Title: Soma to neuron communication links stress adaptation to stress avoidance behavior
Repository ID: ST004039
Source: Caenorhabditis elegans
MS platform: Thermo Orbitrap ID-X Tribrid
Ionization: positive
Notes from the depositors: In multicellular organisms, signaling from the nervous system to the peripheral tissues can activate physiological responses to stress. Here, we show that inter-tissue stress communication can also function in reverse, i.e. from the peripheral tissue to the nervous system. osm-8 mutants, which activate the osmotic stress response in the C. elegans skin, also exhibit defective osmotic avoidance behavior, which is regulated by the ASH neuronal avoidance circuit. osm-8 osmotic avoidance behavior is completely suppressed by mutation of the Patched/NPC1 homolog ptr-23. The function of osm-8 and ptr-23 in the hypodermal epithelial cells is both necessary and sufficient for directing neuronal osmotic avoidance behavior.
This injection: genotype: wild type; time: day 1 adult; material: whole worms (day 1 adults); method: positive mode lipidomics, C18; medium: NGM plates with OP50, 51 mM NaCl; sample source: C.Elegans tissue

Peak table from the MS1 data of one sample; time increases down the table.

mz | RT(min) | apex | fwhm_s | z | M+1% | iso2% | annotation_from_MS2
460.2695 | 0.64 | 8.7e6 | 5 | 1 | 30 | - | C26H38NO6+
272.1857 | 0.70 | 3.9e7 | 6 | - | - | - | C14H26NO4+
360.2381 | 0.70 | 5.1e6 | 12 | 1 | 24 | - | C18H34NO6+
441.3324 | 0.70 | 3.6e6 | 6 | 1 | 22 | - | C24H45N2O5+
346.2224 | 0.70 | 3.4e6 | 8 | 1 | 17 | - |
474.2849 | 0.72 | 2.9e7 | 6 | 1 | 31 | 5 |
453.1673 | 0.75 | 3.3e7 | 8 | 1 | 28 | 7 |
258.1812 | 0.75 | 2.8e6 | 8 | 1 | 15 | - |
274.1761 | 0.77 | 2.2e7 | 6 | 1 | 13 | - | C12H24N3O4+
296.1581 | 0.77 | 6.6e6 | 6 | - | - | - |
867.3715 | 0.77 | 6.2e6 | 8 | 1 | 47 | 16 |
284.2067 | 0.77 | 5.8e6 | 6 | 1 | 11 | 27 |
261.1098 | 0.77 | 4.2e6 | 6 | 1 | 9 | - |
312.1320 | 0.77 | 3.4e6 | 6 | - | - | - |
305.1361 | 0.77 | 2.9e6 | 8 | - | - | - |
289.1621 | 0.77 | 2.7e6 | 9 | 1 | 10 | - |
316.2119 | 0.80 | 2.0e8 | 6 | 1 | 17 | 1 |
485.3585 | 0.80 | 2.3e7 | 6 | 1 | 30 | 5 | C26H49N2O6+
555.3640 | 0.80 | 2.9e6 | 9 | 1 | 32 | - |
338.1938 | 0.80 | 2.5e6 | 5 | - | - | - |
594.3063 | 0.82 | 6.0e6 | 6 | - | - | - |
547.2803 | 0.82 | 3.0e6 | 6 | 1 | 33 | - |
474.2686 | 0.85 | 2.4e6 | 34 | 1 | 24 | - |
597.2960 | 0.87 | 3.7e6 | 6 | - | - | - |
358.2588 | 0.90 | 4.3e6 | 11 | 1 | 22 | - | C19H36NO5+
342.2638 | 0.92 | 7.9e6 | 8 | 1 | 23 | - | C19H36NO4+
384.7720 | 0.92 | 7.7e6 | 11 | 2 | 49 | - |
768.5366 | 0.92 | 4.3e6 | 9 | 1 | 49 | 14 |
300.1987 | 0.92 | 4.0e6 | 8 | 2 | 32 | - |
353.2223 | 0.92 | 3.6e6 | 6 | 1 | 23 | - | C22H29N2O2+
599.3900 | 0.95 | 2.3e7 | 12 | 1 | 32 | 7 |
587.3116 | 0.95 | 4.5e6 | 6 | 1 | 38 | 9 |
503.3112 | 1.05 | 7.3e6 | 21 | 1 | 32 | 6 |
430.2434 | 1.08 | 2.4e7 | 11 | 1 | 22 | - | C21H36NO8+
393.2860 | 1.10 | 6.7e6 | 9 | 1 | 20 | - |
376.2594 | 1.10 | 2.5e6 | 11 | 1 | 20 | - | C21H34N3O3+
438.1966 | 1.13 | 3.4e6 | 20 | 1 | 15 | - |
462.2760 | 1.13 | 2.6e6 | 18 | 1 | 14 | - |
260.1215 | 1.15 | 3.3e6 | 11 | 1 | 19 | - | C14H18N3S+
851.3974 | 1.18 | 1.4e7 | 12 | 1 | 51 | 14 |
356.2795 | 1.18 | 3.6e6 | 11 | 1 | 21 | - | C20H38NO4+
415.2115 | 1.20 | 3.6e8 | 14 | 1 | 26 | 3 |
432.2379 | 1.20 | 2.0e8 | 14 | 1 | 25 | 4 |
846.4418 | 1.20 | 6.0e7 | 12 | 1 | 55 | 18 |
458.2537 | 1.20 | 1.1e7 | 14 | 1 | 24 | - | C26H36NO6+
281.1383 | 1.20 | 9.9e6 | 14 | 1 | 17 | - | C15H21O5+
295.1175 | 1.20 | 5.2e6 | 14 | 1 | 19 | - | C15H19O6+
397.2009 | 1.20 | 4.2e6 | 14 | 1 | 25 | - | C24H29O5+
460.2692 | 1.23 | 6.2e7 | 18 | 1 | 30 | - | C26H38NO6+
502.3163 | 1.23 | 1.7e7 | 17 | 1 | 25 | 3 |
437.1932 | 1.23 | 1.2e7 | 18 | - | - | - |
473.2645 | 1.23 | 8.2e6 | 21 | - | - | - |
516.3319 | 1.23 | 4.5e6 | 15 | 1 | 37 | 6 |
488.3006 | 1.23 | 3.3e6 | 17 | - | - | - |
415.1971 | 1.23 | 2.4e6 | 14 | 1 | 20 | - |
526.3613 | 1.48 | 2.6e6 | 12 | 2 | 65 | - |
556.2752 | 1.51 | 2.8e6 | 9 | 1 | 29 | 6 |
441.7879 | 1.53 | 3.4e6 | 14 | 2 | 50 | - |
484.2540 | 1.69 | 1.5e7 | 9 | 1 | 26 | 4 |
512.2854 | 1.69 | 2.6e6 | 9 | 1 | 27 | 6 |
384.3109 | 1.74 | 2.6e6 | 9 | 1 | 24 | - | CAR 15:1, C22H41NO4 [M+H]+
446.3265 | 1.76 | 3.2e6 | 11 | 1 | 28 | 5 |
542.3241 | 1.79 | 2.6e7 | 12 | 1 | 30 | 6 | LPC 20:5, C28H48NO7P [M+H]+
882.5684 | 1.81 | 3.5e6 | 15 | 1 | 50 | 14 |
500.2772 | 1.84 | 5.6e6 | 9 | 1 | 28 | 4 | LPE 20:5, C25H42NO7P [M+H]+
713.4218 | 1.94 | 6.2e6 | 8 | 1 | 39 | 9 |
518.3240 | 1.94 | 5.5e6 | 12 | 1 | 30 | 5 | LPC 18:3, C26H48NO7P [M+H]+
270.2428 | 2.14 | 3.0e6 | 11 | 1 | 15 | - |
279.1591 | 2.19 | 1.1e7 | 12 | 1 | 18 | - |
301.1410 | 2.19 | 8.5e6 | 12 | 1 | 15 | 1 |
288.2897 | 2.19 | 8.2e6 | 9 | 1 | 19 | - |
544.3398 | 2.22 | 6.9e6 | 14 | 1 | 29 | 6 | LPC 20:4, C28H50NO7P [M+H]+
494.3242 | 2.22 | 2.5e6 | 11 | 1 | 26 | 5 |
482.3241 | 2.40 | 1.0e7 | 11 | 1 | 24 | 4 |
478.2927 | 2.47 | 8.2e6 | 8 | 1 | 26 | 4 |
520.3397 | 2.50 | 1.5e7 | 11 | 1 | 30 | 5 | LPC 18:2, C26H50NO7P [M+H]+
412.3421 | 2.65 | 4.9e6 | 9 | 1 | 26 | 3 | CAR 17:1, C24H45NO4 [M+H]+
284.2584 | 2.72 | 9.2e6 | 12 | 1 | 18 | 2 | NAE 15:1, C17H33NO2 [M+H]+
466.2927 | 2.80 | 5.1e6 | 8 | 1 | 25 | - | LPE 17:1, C22H44NO7P [M+H]+
504.3084 | 2.83 | 2.9e6 | 6 | 1 | 30 | - | LPE 20:3, C25H46NO7P [M+H]+
508.3396 | 2.85 | 2.9e7 | 11 | 1 | 28 | 4 |
546.3553 | 2.85 | 5.6e6 | 11 | 1 | 32 | 6 | LPC 20:3, C28H52NO7P [M+H]+
466.2927 | 3.03 | 3.3e6 | 8 | 1 | 24 | - | LPE 17:1, C22H44NO7P [M+H]+
574.3195 | 3.03 | 2.4e6 | 17 | 1 | 38 | 7 |
426.3578 | 3.08 | 6.1e6 | 9 | 1 | 27 | 3 | C25H48NO4+
496.3398 | 3.13 | 4.3e6 | 11 | 1 | 26 | 5 | LPC 16:0, C24H50NO7P [M+H]+
583.3771 | 3.13 | 3.1e6 | 9 | 2 | 72 | - |
480.3084 | 3.23 | 4.6e7 | 6 | 1 | 24 | 4 | LPE 18:1, C23H46NO7P [M+H]+
339.2892 | 3.23 | 2.5e6 | 8 | 1 | 25 | - | C21H39O3+
498.8039 | 3.26 | 3.1e6 | 8 | 2 | 56 | - |
529.3992 | 3.28 | 6.9e7 | 9 | 1 | 28 | 5 |
522.3553 | 3.28 | 5.4e7 | 9 | 1 | 28 | 5 |
454.2928 | 3.28 | 7.7e6 | 8 | 1 | 22 | - | LPE 16:0, C21H44NO7P [M+H]+
551.3812 | 3.28 | 3.5e6 | 9 | 1 | 29 | 4 |
544.3373 | 3.28 | 2.8e6 | 9 | 1 | 27 | - | LPC 18:1, C26H52NO7P [M+Na]+
528.3930 | 3.31 | 4.4e6 | 9 | - | - | - |
414.3578 | 3.33 | 3.1e6 | 8 | 1 | 23 | - | CAR 17:0, C24H47NO4 [M+H]+
480.3084 | 3.43 | 1.8e7 | 6 | 1 | 26 | 4 | LPE 18:1, C23H46NO7P [M+H]+
487.3524 | 3.43 | 3.8e6 | 8 | 1 | 25 | - |
620.3921 | 3.43 | 3.2e6 | 12 | 1 | 35 | - | C31H59NO9P+
508.3033 | 3.46 | 7.9e6 | 8 | 1 | 30 | - | C24H47NO8P+
850.5427 | 3.48 | 2.9e6 | 9 | 1 | 49 | - |
399.3104 | 3.48 | 2.7e6 | 11 | 1 | 26 | - |
510.3553 | 3.51 | 1.3e7 | 8 | 1 | 30 | 4 |
531.2741 | 3.56 | 3.0e6 | 9 | 1 | 36 | 7 |
468.3083 | 3.64 | 1.4e7 | 6 | 1 | 26 | 3 | LPE 17:0, C22H46NO7P [M+H]+
440.3733 | 3.66 | 1.1e7 | 6 | 1 | 27 | - | CAR 19:1, C26H49NO4 [M+H]+
654.3318 | 3.74 | 2.2e7 | 6 | 1 | 35 | 8 |
686.4390 | 3.74 | 5.1e6 | 11 | 1 | 43 | 5 |
637.3052 | 3.74 | 3.9e6 | 6 | 1 | 38 | 7 |
682.3633 | 3.74 | 3.4e6 | 8 | 1 | 37 | 8 |
476.3582 | 3.74 | 2.9e6 | 6 | 1 | 22 | - | C25H50NO7+
441.3211 | 3.74 | 2.8e6 | 6 | 1 | 26 | - |
536.3710 | 3.79 | 3.3e7 | 8 | 1 | 31 | 5 | LPC 19:1, C27H54NO7P [M+H]+
303.2318 | 3.79 | 8.3e6 | 8 | 1 | 21 | - |
724.9663 | 3.79 | 3.5e6 | 14 | 2 | 84 | - |
430.3890 | 3.81 | 4.7e6 | 6 | 1 | 29 | - |
321.2424 | 3.81 | 2.9e6 | 8 | 1 | 20 | - | C20H33O3+
640.3930 | 3.84 | 3.9e6 | 8 | 2 | 71 | - |
428.3733 | 3.86 | 2.7e6 | 8 | 1 | 31 | - |
494.3241 | 3.92 | 5.9e6 | 6 | 1 | 29 | - |
524.3709 | 3.99 | 6.9e6 | 8 | 1 | 27 | 5 | LPC 18:0, C26H54NO7P [M+H]+
326.3417 | 4.04 | 3.3e6 | 6 | 1 | 20 | - | C21H44NO+
550.3867 | 4.04 | 2.5e6 | 6 | 1 | 32 | - | LPC 20:1, C28H56NO7P [M+H]+
518.3686 | 4.09 | 8.4e6 | 8 | 1 | 29 | 5 | C27H52NO8+
546.4000 | 4.09 | 2.4e6 | 6 | 1 | 34 | 6 |
482.3240 | 4.12 | 1.5e7 | 6 | 1 | 25 | 4 |
858.5273 | 4.19 | 5.6e6 | 9 | 1 | 57 | - |
840.5169 | 4.19 | 2.9e6 | 8 | 1 | 51 | - |
866.5551 | 4.24 | 3.1e6 | 14 | 2 | 90 | - |
781.9820 | 4.27 | 2.8e6 | 6 | 2 | 86 | - |
480.3449 | 4.30 | 2.9e6 | 8 | 1 | 24 | - |
466.3291 | 4.50 | 1.8e7 | 6 | 1 | 24 | 3 | C23H48NO6P [M+H]+
836.5436 | 4.50 | 2.8e6 | 14 | 1 | 50 | - |
468.3447 | 4.57 | 1.3e7 | 6 | 1 | 24 | 3 |
413.2661 | 4.88 | 3.2e6 | 18 | 1 | 23 | 3 |
824.5437 | 5.16 | 2.5e6 | 11 | 1 | 54 | - | C45H79NO10P+
391.2842 | 5.46 | 1.1e7 | 61 | 1 | 27 | 4 |
436.3420 | 5.46 | 3.7e6 | 59 | 1 | 26 | - | C26H46NO4+
798.5067 | 5.51 | 6.2e6 | 9 | 1 | 52 | 13 |
838.5588 | 5.51 | 5.8e6 | 9 | 1 | 54 | - |
820.5486 | 5.51 | 2.8e6 | 12 | 1 | 51 | - |
371.3155 | 5.61 | 6.3e6 | 9 | 1 | 24 | 3 | Di(2-ethylhexyl) adipate, C22H42O4 [M+H]+
774.5066 | 5.74 | 5.7e6 | 12 | 1 | 52 | 14 | C44H72NO8P [M+H]+
816.5747 | 5.97 | 2.7e6 | 11 | 1 | 48 | - |
812.5219 | 5.99 | 2.4e7 | 8 | 1 | 50 | 15 |
800.5221 | 6.09 | 8.2e7 | 11 | 1 | 49 | 14 | C46H74NO8P [M+H]+
822.5040 | 6.09 | 4.9e6 | 11 | 1 | 48 | - | C46H74NO8P [M+Na]+
750.5064 | 6.20 | 2.9e6 | 14 | 1 | 49 | 12 | C42H72NO8P [M+H]+
788.5221 | 6.35 | 7.3e6 | 11 | 1 | 49 | 14 |
738.5067 | 6.40 | 3.6e6 | 11 | 1 | 45 | 12 | C41H72NO8P [M+H]+
776.5219 | 6.47 | 1.6e7 | 11 | 1 | 46 | 13 | C44H74NO8P [M+H]+
848.5192 | 6.50 | 5.8e6 | 18 | 1 | 55 | 17 |
884.5906 | 6.50 | 2.9e6 | 20 | 1 | 55 | - |
814.5378 | 6.58 | 4.8e6 | 12 | 1 | 47 | 18 |
826.5375 | 6.60 | 4.6e8 | 11 | 1 | 54 | 15 | C48H77NO8P+
1365.9562 | 6.68 | 2.5e6 | 6 | 1 | 107 | 36 |
540.4257 | 6.70 | 6.0e6 | 8 | 1 | 33 | 5 | C31H58NO6+
801.5523 | 6.78 | 3.2e6 | 8 | - | - | - |
726.5067 | 6.80 | 3.1e6 | 11 | 1 | 48 | 12 | C40H72NO8P [M+H]+
812.5220 | 6.85 | 4.3e6 | 9 | 1 | 57 | - | C47H75NO8P+
814.5376 | 6.91 | 1.7e7 | 9 | 1 | 51 | 15 |
784.4910 | 7.01 | 4.5e6 | 8 | 1 | 57 | 16 | C45H71NO8P+
860.5906 | 7.01 | 2.9e6 | 21 | 1 | 52 | 18 |
824.5195 | 7.03 | 5.5e6 | 21 | 1 | 52 | - | C46H76NO8P [M+Na]+
802.5375 | 7.06 | 1.9e8 | 11 | 1 | 51 | 14 |
764.5220 | 7.08 | 1.3e7 | 11 | 1 | 48 | 13 | C43H75NO8P+
440.4096 | 7.08 | 8.1e6 | 9 | 1 | 31 | 5 | C27H54NO3+
790.5375 | 7.21 | 2.7e7 | 12 | 1 | 50 | 15 | C45H77NO8P+
828.5530 | 7.31 | 2.5e8 | 12 | 1 | 54 | 15 | C48H78NO8P [M+H]+
850.5348 | 7.34 | 5.8e6 | 15 | 1 | 58 | 15 | C48H78NO8P [M+Na]+
886.6062 | 7.34 | 3.1e6 | 15 | 1 | 51 | - |
397.4037 | 7.36 | 1.9e7 | 8 | 1 | 28 | 4 | C26H53O2+
379.3932 | 7.36 | 6.1e6 | 8 | 1 | 26 | 4 | C26H51O+
740.5223 | 7.41 | 1.2e7 | 17 | 1 | 47 | 12 | C41H75NO8P+
752.5220 | 7.44 | 6.3e7 | 9 | 1 | 46 | 12 | C42H75NO8P+
900.5592 | 7.44 | 3.0e6 | 8 | 1 | 55 | 17 | PI 38:6, C47H79O13P [M+NH4]+
774.5042 | 7.44 | 2.7e6 | 9 | 1 | 46 | 9 | C42H74NO8P [M+Na]+
760.4910 | 7.51 | 3.8e6 | 8 | 1 | 47 | 16 | C43H71NO8P+
816.5537 | 7.62 | 1.2e7 | 14 | 1 | 51 | 16 | C47H79NO8P+
778.5378 | 7.64 | 5.9e7 | 14 | 1 | 47 | 13 | C44H76NO8P [M+H]+
828.5533 | 7.67 | 1.7e8 | 11 | 1 | 53 | 14 | C48H78NO8P [M+H]+
728.5224 | 7.67 | 4.5e6 | 12 | 1 | 45 | - | C40H75NO8P+
850.5350 | 7.67 | 4.1e6 | 14 | 1 | 52 | 16 |
786.5069 | 7.79 | 4.8e6 | 9 | 1 | 51 | - | C45H73NO8P+
862.6066 | 7.89 | 2.5e6 | 17 | 1 | 49 | 16 |
792.5539 | 7.92 | 6.8e6 | 11 | 1 | 50 | 13 | C45H79NO8P+
728.5224 | 7.92 | 6.5e6 | 9 | 1 | 47 | 12 | C40H75NO8P+
826.5354 | 7.94 | 4.9e6 | 21 | 1 | 56 | - | C46H78NO8P [M+Na]+
804.5532 | 8.00 | 2.4e8 | 12 | 1 | 51 | 14 | C46H79NO8P+
804.5338 | 8.02 | 3.7e6 | 14 | - | - | - |
830.5688 | 8.05 | 2.1e7 | 11 | 1 | 50 | 16 |
766.5377 | 8.10 | 1.8e8 | 9 | 1 | 47 | 12 |
716.5225 | 8.10 | 3.8e6 | 15 | 1 | 42 | 9 | C39H74NO8P [M+H]+
788.5200 | 8.12 | 3.7e6 | 9 | 1 | 48 | 10 |
754.5379 | 8.20 | 2.3e7 | 11 | 1 | 47 | 13 |
792.5535 | 8.28 | 6.4e7 | 11 | 1 | 49 | 13 | C45H79NO8P+
780.5535 | 8.28 | 4.6e7 | 12 | 1 | 50 | 13 | C44H78NO8P [M+H]+
413.3988 | 8.28 | 1.3e7 | 8 | 1 | 30 | 4 | C26H53O3+
814.5354 | 8.28 | 2.9e6 | 11 | 1 | 52 | 10 | C45H78NO8P [M+Na]+
